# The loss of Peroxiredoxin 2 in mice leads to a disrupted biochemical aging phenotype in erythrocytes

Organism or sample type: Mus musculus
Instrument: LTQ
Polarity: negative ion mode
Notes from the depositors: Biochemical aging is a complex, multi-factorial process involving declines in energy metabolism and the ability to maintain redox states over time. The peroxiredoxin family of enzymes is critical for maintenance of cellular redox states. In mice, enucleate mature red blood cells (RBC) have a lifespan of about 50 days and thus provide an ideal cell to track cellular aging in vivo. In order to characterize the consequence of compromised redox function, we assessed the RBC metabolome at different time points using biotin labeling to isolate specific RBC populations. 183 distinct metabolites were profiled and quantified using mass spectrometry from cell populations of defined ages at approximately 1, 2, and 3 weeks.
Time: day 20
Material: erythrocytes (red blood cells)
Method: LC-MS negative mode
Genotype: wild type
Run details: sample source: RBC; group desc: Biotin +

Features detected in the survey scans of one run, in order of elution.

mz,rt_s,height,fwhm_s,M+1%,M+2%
478.7,383,1.3e3,4,-,-
578.6,383,1.3e3,7,-,-
423.1,383,1.2e3,3,-,-
521.5,383,1.2e3,2,-,-
469.3,383,1.1e3,3,-,-
275.0,383,4.6e3,2,-,-
305.0,383,1.7e3,3,-,-
602.8,383,1.4e3,3,-,-
635.5,383,1.1e3,2,-,-
463.2,383,1.1e3,6,-,-
774.6,383,1.1e3,3,-,-
453.7,383,1.0e3,4,-,-
354.2,383,1.0e3,5,-,-
454.9,383,9.5e2,4,-,-
111.4,383,5.2e3,4,-,-
356.5,383,3.4e3,6,-,-
505.2,383,2.1e3,4,-,-
368.0,383,2.1e3,1,-,-
456.2,383,2.1e3,3,-,-
542.7,383,1.5e3,4,-,-
402.1,383,1.5e3,2,-,-
620.3,383,9.4e2,2,-,-
242.3,384,3.5e3,9,-,-
376.9,384,2.6e3,4,-,-
426.9,384,2.3e3,4,-,-
337.3,384,1.9e3,5,-,-
310.4,384,1.6e3,6,-,-
331.3,384,1.5e3,6,-,-
789.1,384,1.4e3,6,-,-
355.0,384,1.2e3,7,-,-
472.7,384,1.0e3,5,-,-
611.9,384,9.9e2,3,-,-
485.8,384,9.5e2,3,-,-
252.4,384,1.3e4,11,-,-
274.7,384,5.8e3,12,22,-
193.1,384,3.4e3,12,-,-
202.2,384,2.4e3,10,-,-
224.2,384,2.2e3,4,-,-
459.9,384,1.8e3,3,-,-
442.7,384,1.8e3,3,-,-
